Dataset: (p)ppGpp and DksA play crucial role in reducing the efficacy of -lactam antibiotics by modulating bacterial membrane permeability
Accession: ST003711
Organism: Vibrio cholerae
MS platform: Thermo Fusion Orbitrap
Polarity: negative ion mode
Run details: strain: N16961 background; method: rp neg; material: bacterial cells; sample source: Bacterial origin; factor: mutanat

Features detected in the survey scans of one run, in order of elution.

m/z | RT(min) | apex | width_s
614.2731 | 12.11 | 1.2e4 | 11
326.8659 | 12.11 | 1.1e4 | 21
404.8821 | 12.11 | 1.0e4 | 32
308.9164 | 12.11 | 1.0e4 | 50
296.8905 | 12.11 | 1.0e4 | 32
521.8547 | 12.11 | 9.5e3 | 18
260.9164 | 12.11 | 8.1e3 | 41
661.8417 | 12.11 | 7.5e3 | 25
480.8864 | 12.11 | 7.4e3 | 39
635.2608 | 12.11 | 7.3e3 | 21
360.8581 | 12.11 | 6.1e3 | 18
216.9220 | 12.11 | 6.0e3 | 25
401.8533 | 12.11 | 5.4e3 | 43
514.8935 | 12.13 | 3.9e4 | 39
394.8919 | 12.13 | 3.3e4 | 43
402.8852 | 12.13 | 2.0e4 | 32
317.8925 | 12.13 | 1.8e4 | 25
311.9438 | 12.13 | 1.2e4 | 37
660.8253 | 12.13 | 1.0e4 | 34
728.8128 | 12.13 | 7.8e3 | 18
419.8755 | 12.13 | 7.0e3 | 25
582.8091 | 12.13 | 7.0e3 | 11
450.2631 | 12.13 | 6.8e3 | 20
474.8692 | 12.13 | 5.9e3 | 11
506.8614 | 12.13 | 5.2e3 | 30
196.9470 | 12.13 | 5.1e3 | 43
561.2239 | 12.13 | 5.0e3 | 11
609.8280 | 12.13 | 5.0e3 | 28
339.8835 | 12.13 | 4.9e3 | 35
364.9387 | 12.13 | 4.8e3 | 18
462.8798 | 12.16 | 2.1e4 | 37
530.8672 | 12.16 | 2.0e4 | 32
531.8837 | 12.16 | 1.9e4 | 37
411.8822 | 12.16 | 1.5e4 | 39
379.9312 | 12.16 | 1.2e4 | 48
352.9123 | 12.16 | 9.2e3 | 37
588.8262 | 12.16 | 8.9e3 | 11
249.9640 | 12.16 | 7.5e3 | 48
640.8398 | 12.16 | 7.0e3 | 23
248.0803 | 12.16 | 6.3e3 | 14
589.8425 | 12.16 | 5.5e3 | 39
393.8939 | 12.16 | 4.6e3 | 55
238.9318 | 12.19 | 3.8e4 | 64
452.9230 | 12.19 | 2.8e4 | 57
504.8646 | 12.19 | 1.6e4 | 34
174.0020 | 12.19 | 1.6e4 | 41
240.9289 | 12.19 | 1.5e4 | 41
147.9628 | 12.19 | 1.4e4 | 48
162.9398 | 12.19 | 1.4e4 | 37
91.0138 | 12.19 | 1.2e4 | 21
599.8711 | 12.19 | 1.2e4 | 43
384.8632 | 12.19 | 1.2e4 | 39
572.8521 | 12.19 | 1.1e4 | 39
328.9039 | 12.19 | 9.9e3 | 60
452.8510 | 12.19 | 8.5e3 | 37
322.8933 | 12.19 | 7.4e3 | 41
325.9066 | 12.19 | 6.0e3 | 51
239.9876 | 12.19 | 6.0e3 | 46
230.9000 | 12.19 | 5.6e3 | 41
313.8808 | 12.19 | 5.2e3 | 27
469.8412 | 12.19 | 5.1e3 | 21
294.9536 | 12.22 | 3.3e4 | 52
582.8810 | 12.22 | 2.3e4 | 41
157.0117 | 12.22 | 2.0e4 | 64
323.9095 | 12.22 | 1.9e4 | 64
520.9105 | 12.22 | 1.5e4 | 53
479.8699 | 12.22 | 1.2e4 | 32
170.9442 | 12.22 | 1.1e4 | 60
204.9568 | 12.22 | 1.0e4 | 51
194.9243 | 12.22 | 9.4e3 | 87
438.8742 | 12.22 | 7.5e3 | 34
298.8876 | 12.22 | 6.5e3 | 41
292.9870 | 12.22 | 4.8e3 | 32
146.9828 | 12.22 | 4.7e3 | 27
473.8527 | 12.22 | 4.6e3 | 18
146.9438 | 12.22 | 4.5e3 | 21
470.8730 | 12.22 | 4.3e3 | 12
226.9092 | 12.22 | 3.7e3 | 16
306.9193 | 12.25 | 3.4e4 | 50
374.9067 | 12.25 | 1.8e4 | 48
520.8386 | 12.25 | 8.5e3 | 28
615.8452 | 12.25 | 8.3e3 | 35
228.9030 | 12.25 | 7.4e3 | 39
708.8275 | 12.25 | 6.1e3 | 16
145.9496 | 12.25 | 5.9e3 | 35
257.9191 | 12.25 | 5.9e3 | 55
315.8778 | 12.25 | 4.3e3 | 11
398.8867 | 12.25 | 4.0e3 | 12
598.8549 | 12.28 | 1.4e4 | 34
650.8684 | 12.28 | 1.2e4 | 42
430.9286 | 12.28 | 1.1e4 | 37
547.8575 | 12.28 | 1.1e4 | 28
349.9123 | 12.28 | 1.1e4 | 43
510.8815 | 12.28 | 9.4e3 | 27
281.9248 | 12.28 | 7.2e3 | 41
401.9257 | 12.31 | 2.3e4 | 55
332.9221 | 12.31 | 2.3e4 | 34
468.8970 | 12.31 | 1.6e4 | 39
536.8845 | 12.31 | 1.0e4 | 35
666.8426 | 12.31 | 9.9e3 | 32
417.8998 | 12.31 | 9.5e3 | 48
553.8746 | 12.31 | 7.7e3 | 43
548.8738 | 12.31 | 7.1e3 | 48
526.8561 | 12.31 | 7.0e3 | 30
604.8722 | 12.31 | 6.7e3 | 50
667.8586 | 12.31 | 5.5e3 | 60
447.9187 | 12.31 | 5.5e3 | 32
366.9024 | 12.31 | 4.8e3 | 20
339.8779 | 12.31 | 4.1e3 | 16
264.9346 | 12.34 | 1.8e4 | 51
469.9131 | 12.34 | 1.7e4 | 48
442.8942 | 12.34 | 1.4e4 | 43
396.8911 | 12.34 | 9.7e3 | 41
605.8886 | 12.34 | 7.4e3 | 34
390.8809 | 12.34 | 6.7e3 | 37
527.8718 | 12.34 | 5.2e3 | 37
458.8685 | 12.34 | 4.4e3 | 35
413.8815 | 12.34 | 4.2e3 | 11
546.8415 | 12.34 | 4.2e3 | 14
154.9741 | 12.37 | 2.8e4 | 37
114.9896 | 12.37 | 1.0e4 | 9
578.8694 | 12.37 | 6.6e3 | 28
254.9058 | 12.37 | 6.6e3 | 32
172.9578 | 12.37 | 5.6e3 | 39
554.8908 | 12.37 | 4.6e3 | 41
255.2331 | 12.37 | 4.2e3 | 41
574.8490 | 12.37 | 4.2e3 | 9
354.9096 | 12.37 | 3.4e3 | 18
537.9007 | 12.40 | 9.4e3 | 59
91.2347 | 12.40 | 6.5e3 | 9
132.0301 | 12.40 | 6.0e3 | 43
90.7730 | 12.40 | 6.0e3 | 11
376.9038 | 12.40 | 5.6e3 | 27
238.9371 | 12.40 | 5.1e3 | 89
656.8858 | 12.40 | 5.0e3 | 39
595.8594 | 12.40 | 4.1e3 | 21
254.9392 | 12.40 | 3.3e3 | 14
262.9119 | 12.40 | 3.1e3 | 12
400.9095 | 12.43 | 1.6e4 | 37
255.9220 | 12.43 | 1.4e4 | 48
391.8969 | 12.43 | 1.0e4 | 55
588.8982 | 12.43 | 1.0e4 | 37
485.8873 | 12.43 | 8.0e3 | 41
498.9162 | 12.43 | 6.6e3 | 37
316.8754 | 12.43 | 6.3e3 | 44
683.8322 | 12.43 | 6.0e3 | 16
486.9035 | 12.43 | 5.9e3 | 55
201.9324 | 12.43 | 5.8e3 | 30
475.8585 | 12.43 | 5.0e3 | 21
173.1182 | 12.43 | 4.8e3 | 57
298.9435 | 12.43 | 4.3e3 | 37
594.8430 | 12.43 | 3.9e3 | 18
134.0471 | 12.46 | 2.9e4 | 37
280.9383 | 12.46 | 1.5e4 | 30
166.9941 | 12.46 | 8.2e3 | 30
244.9717 | 12.46 | 6.7e3 | 39
181.9766 | 12.46 | 6.2e3 | 43
407.8710 | 12.46 | 5.2e3 | 43
187.9344 | 12.46 | 5.0e3 | 28
566.9036 | 12.46 | 3.4e3 | 12
271.9294 | 12.46 | 2.8e3 | 21
112.9999 | 12.49 | 8.1e3 | 21
222.9501 | 12.49 | 5.1e3 | 75
330.9210 | 12.49 | 4.3e3 | 21
364.8779 | 12.49 | 4.1e3 | 25
148.0614 | 12.49 | 3.9e3 | 9
132.8677 | 12.52 | 3.8e4 | 12
90.9954 | 12.52 | 1.0e4 | 11
184.9503 | 12.52 | 8.1e3 | 27
289.9344 | 12.52 | 4.8e3 | 19
367.9066 | 12.55 | 3.7e3 | 51
159.0074 | 12.55 | 3.7e3 | 12
340.8997 | 12.58 | 5.9e3 | 105
202.9610 | 12.58 | 5.5e3 | 23
388.9130 | 12.58 | 3.5e3 | 14
91.0142 | 12.61 | 1.5e4 | 60
136.8630 | 12.61 | 1.2e4 | 12
320.9534 | 12.64 | 7.6e3 | 34
143.1076 | 12.64 | 4.3e3 | 30
138.8600 | 12.64 | 4.3e3 | 50
237.9563 | 12.64 | 2.5e3 | 30
114.9896 | 12.67 | 8.1e3 | 21
146.9438 | 12.67 | 3.1e3 | 34
306.9243 | 12.67 | 3.0e3 | 30
159.9818 | 12.70 | 5.0e3 | 12
460.8561 | 12.70 | 4.1e3 | 34
511.8532 | 12.70 | 3.9e3 | 44
242.9760 | 12.73 | 9.6e3 | 41
313.8808 | 12.73 | 4.2e3 | 11
507.8760 | 12.73 | 3.3e3 | 27
136.8630 | 12.76 | 1.5e4 | 11
164.9984 | 12.76 | 5.6e3 | 37
421.8837 | 12.76 | 3.4e3 | 18
163.9287 | 12.76 | 3.2e3 | 19
177.0404 | 12.76 | 3.2e3 | 27
146.9385 | 12.78 | 3.8e4 | 64
192.9934 | 12.78 | 2.8e4 | 43
169.0869 | 12.78 | 4.1e3 | 37
385.9393 | 12.78 | 3.1e3 | 18
482.8997 | 12.78 | 2.3e3 | 7
96.9694 | 12.81 | 3.5e4 | 44
96.9599 | 12.81 | 3.4e4 | 25
270.9710 | 12.81 | 1.4e4 | 41
174.8282 | 12.81 | 5.5e3 | 16
146.0457 | 12.81 | 3.9e3 | 21
131.9798 | 12.81 | 3.1e3 | 16
236.9366 | 12.81 | 3.0e3 | 12
152.9253 | 12.84 | 4.3e3 | 32
292.9584 | 12.84 | 3.2e3 | 41
480.8863 | 12.84 | 3.1e3 | 11
112.0402 | 12.84 | 2.9e3 | 11
193.9520 | 12.87 | 3.4e3 | 35
91.2349 | 12.90 | 8.8e3 | 11
90.7728 | 12.90 | 7.4e3 | 27
211.9181 | 12.90 | 7.3e3 | 119
596.6669 | 12.90 | 5.3e3 | 61
392.9302 | 12.90 | 3.5e3 | 9
73.0293 | 12.90 | 3.3e3 | 16
389.8922 | 12.90 | 3.2e3 | 12
203.8863 | 12.90 | 3.0e3 | 14
136.8630 | 12.93 | 1.6e4 | 34
145.9496 | 12.93 | 3.1e3 | 14
130.9790 | 12.93 | 3.0e3 | 21
396.9070 | 12.93 | 2.5e3 | 12
219.9516 | 12.96 | 5.5e3 | 76
133.0141 | 12.96 | 3.9e3 | 71
112.0038 | 12.96 | 3.3e3 | 30
159.9863 | 12.96 | 3.2e3 | 14
440.9118 | 12.96 | 3.2e3 | 12
410.9353 | 12.99 | 4.9e3 | 46
327.8593 | 12.99 | 4.4e3 | 18
403.9072 | 12.99 | 3.9e3 | 12
90.9954 | 13.02 | 1.1e4 | 39
114.9896 | 13.02 | 7.2e3 | 16
185.1183 | 13.02 | 3.9e3 | 16
90.9925 | 13.05 | 1.6e4 | 41
596.1657 | 13.05 | 1.5e4 | 68
479.8694 | 13.05 | 4.9e3 | 46
200.9653 | 13.05 | 4.2e3 | 57
380.9004 | 13.05 | 4.0e3 | 12
338.9165 | 13.05 | 3.4e3 | 19
92.0097 | 13.05 | 2.8e3 | 12
507.8760 | 13.08 | 4.6e3 | 39
238.9571 | 13.08 | 3.3e3 | 16
164.0352 | 13.08 | 2.8e3 | 16
126.0307 | 13.08 | 2.5e3 | 14
91.0141 | 13.11 | 1.7e4 | 18
196.9439 | 13.11 | 1.3e4 | 41
257.9587 | 13.11 | 9.2e3 | 37
90.7735 | 13.11 | 4.5e3 | 34
143.1076 | 13.11 | 4.0e3 | 18
203.8863 | 13.14 | 4.8e3 | 23
365.8887 | 13.14 | 4.6e3 | 25
314.9529 | 13.14 | 3.4e3 | 32
285.9431 | 13.14 | 2.5e3 | 11
525.1286 | 13.17 | 5.0e3 | 45
135.0450 | 13.17 | 3.6e3 | 20
259.0012 | 13.17 | 3.2e3 | 22
478.9228 | 13.17 | 2.5e3 | 14
286.9190 | 13.20 | 4.1e3 | 19
324.8808 | 13.20 | 3.9e3 | 29
68.9955 | 13.20 | 3.2e3 | 29
135.0310 | 13.23 | 6.6e3 | 73
167.9729 | 13.23 | 3.4e3 | 11
438.8737 | 13.23 | 3.4e3 | 11
240.9529 | 13.23 | 3.0e3 | 9
258.8191 | 13.23 | 2.7e3 | 14
118.9311 | 13.23 | 2.5e3 | 34
91.0126 | 13.26 | 9.1e3 | 30
203.9367 | 13.26 | 4.1e3 | 23
306.9443 | 13.26 | 3.1e3 | 13
197.8898 | 13.29 | 3.8e4 | 7
326.9036 | 13.29 | 3.1e4 | 7
216.8771 | 13.29 | 2.1e4 | 7
102.9486 | 13.29 | 2.0e4 | 9
136.9096 | 13.29 | 1.8e4 | 9
188.9331 | 13.29 | 1.6e4 | 11
172.8678 | 13.29 | 1.5e4 | 7
241.8991 | 13.29 | 1.5e4 | 11
141.8679 | 13.29 | 1.5e4 | 7
224.9089 | 13.29 | 1.5e4 | 9
185.8657 | 13.29 | 1.4e4 | 7
182.8966 | 13.29 | 1.2e4 | 11
307.8562 | 13.29 | 1.2e4 | 11
199.8869 | 13.29 | 1.1e4 | 9
126.8808 | 13.29 | 1.1e4 | 7
153.8998 | 13.29 | 9.8e3 | 11
143.8650 | 13.29 | 8.6e3 | 9
442.0527 | 13.29 | 7.4e3 | 22
189.9315 | 13.29 | 7.1e3 | 23
123.9463 | 13.29 | 6.6e3 | 22
226.9092 | 13.29 | 5.3e3 | 18
140.0352 | 13.29 | 3.9e3 | 27
204.9934 | 13.29 | 3.3e3 | 52
401.8528 | 13.29 | 3.1e3 | 20
91.0144 | 13.32 | 1.5e4 | 13
186.9339 | 13.32 | 6.1e3 | 27
396.8914 | 13.32 | 5.2e3 | 18
155.0713 | 13.32 | 4.1e3 | 18
216.8803 | 13.32 | 3.2e3 | 7
356.8307 | 13.32 | 3.1e3 | 16
147.9700 | 13.35 | 3.0e3 | 20
141.0192 | 13.35 | 2.9e3 | 11
171.8317 | 13.38 | 4.7e3 | 19
444.8893 | 13.38 | 3.9e3 | 11
282.8415 | 13.38 | 3.3e3 | 27
92.0097 | 13.38 | 3.1e3 | 21
134.0471 | 13.41 | 3.0e4 | 48
232.9350 | 13.41 | 3.4e3 | 11
146.9321 | 13.41 | 3.2e3 | 14
73.0293 | 13.41 | 3.2e3 | 11
88.0120 | 13.41 | 2.7e3 | 14
127.0010 | 13.41 | 2.2e3 | 16
475.8377 | 13.44 | 4.0e3 | 11
460.8560 | 13.44 | 3.5e3 | 14
250.1450 | 13.44 | 3.2e3 | 23
169.0869 | 13.47 | 3.5e3 | 32
111.0086 | 13.47 | 3.4e3 | 61
196.9438 | 13.50 | 1.5e4 | 28
383.0524 | 13.50 | 4.6e3 | 23
440.9117 | 13.50 | 3.5e3 | 25
161.8757 | 13.50 | 2.8e3 | 18
286.9190 | 13.53 | 4.0e3 | 28
159.9818 | 13.53 | 3.3e3 | 21
274.9604 | 13.53 | 3.2e3 | 18
283.9135 | 13.53 | 2.9e3 | 16
194.8557 | 13.53 | 2.8e3 | 23
249.9640 | 13.56 | 3.1e3 | 14
202.9609 | 13.56 | 2.7e3 | 34
185.1183 | 13.59 | 3.9e3 | 14
226.9093 | 13.59 | 3.3e3 | 19
117.0192 | 13.62 | 3.2e4 | 108
90.9927 | 13.62 | 1.5e4 | 9
208.9366 | 13.62 | 9.2e3 | 18
174.8286 | 13.62 | 4.5e3 | 18
307.8958 | 13.62 | 4.2e3 | 36
91.0146 | 13.65 | 1.1e4 | 16
436.8772 | 13.65 | 4.5e3 | 32
191.0197 | 13.65 | 3.8e3 | 16
525.1282 | 13.65 | 3.8e3 | 18
456.8789 | 13.65 | 3.4e3 | 14
440.8894 | 13.68 | 4.3e3 | 19
116.9207 | 13.68 | 4.3e3 | 21
139.0148 | 13.68 | 3.8e3 | 16
157.8629 | 13.68 | 3.3e3 | 12
160.8926 | 13.68 | 2.7e3 | 11
112.0232 | 13.73 | 3.3e3 | 41
85.0293 | 13.73 | 3.0e3 | 28
95.0249 | 13.76 | 3.2e3 | 14
134.0471 | 13.82 | 2.9e4 | 11
393.8498 | 13.82 | 2.4e3 | 12
599.8714 | 13.85 | 4.1e3 | 21
